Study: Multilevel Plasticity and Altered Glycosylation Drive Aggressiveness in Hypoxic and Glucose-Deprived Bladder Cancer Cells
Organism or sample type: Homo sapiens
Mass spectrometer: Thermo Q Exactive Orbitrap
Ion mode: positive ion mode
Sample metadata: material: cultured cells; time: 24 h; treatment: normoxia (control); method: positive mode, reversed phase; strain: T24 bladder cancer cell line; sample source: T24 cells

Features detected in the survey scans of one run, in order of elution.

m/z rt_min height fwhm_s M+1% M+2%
143.0297 3.47 1.7e5 14 - -
162.0706 3.47 1.7e5 190 - -
110.0138 3.47 1.6e5 14 - -
182.9708 3.47 1.3e5 13 - -
125.9782 3.47 1.3e5 13 - -
98.5068 3.47 1.2e5 13 - -
149.0127 3.47 1.0e5 11 - -
114.0846 3.47 1.0e5 11 - -
102.0283 3.47 8.8e4 9 - -
90.5214 3.47 8.7e4 6 - -
84.0770 3.47 8.0e4 10 - -
200.0831 3.47 7.9e4 38 - -
81.5171 3.47 7.4e4 6 - -
167.0002 3.47 6.3e4 5 - -
124.0760 3.47 6.1e4 19 - -
113.9567 3.49 3.3e5 14 - -
155.0008 3.49 2.6e5 16 - -
154.9784 3.49 2.5e5 15 - -
143.0491 3.49 2.1e5 15 - -
136.0172 3.49 1.6e5 18 - -
110.0269 3.49 1.3e5 13 - -
125.9942 3.49 1.3e5 13 - -
153.0545 3.49 1.0e5 25 - -
149.0336 3.49 8.8e4 9 - -
179.0719 3.49 8.4e4 57 - -
176.0318 3.49 7.3e4 93 - -
162.0915 3.49 7.1e4 10 - -
89.5119 3.49 7.1e4 9 - -
130.0434 3.49 6.6e4 11 - -
163.0509 3.49 5.9e4 9 - -
289.0269 3.51 2.6e5 9 - -
72.9378 3.51 2.4e5 263 - -
183.0778 3.51 2.1e5 5 - -
135.0443 3.51 1.8e5 135 - -
273.0546 3.51 1.4e5 6 - -
248.0004 3.51 1.4e5 6 - -
182.9991 3.51 1.3e5 13 - -
98.5169 3.51 1.1e5 34 - -
141.9683 3.51 8.8e4 10 - -
102.0401 3.51 8.1e4 8 - -
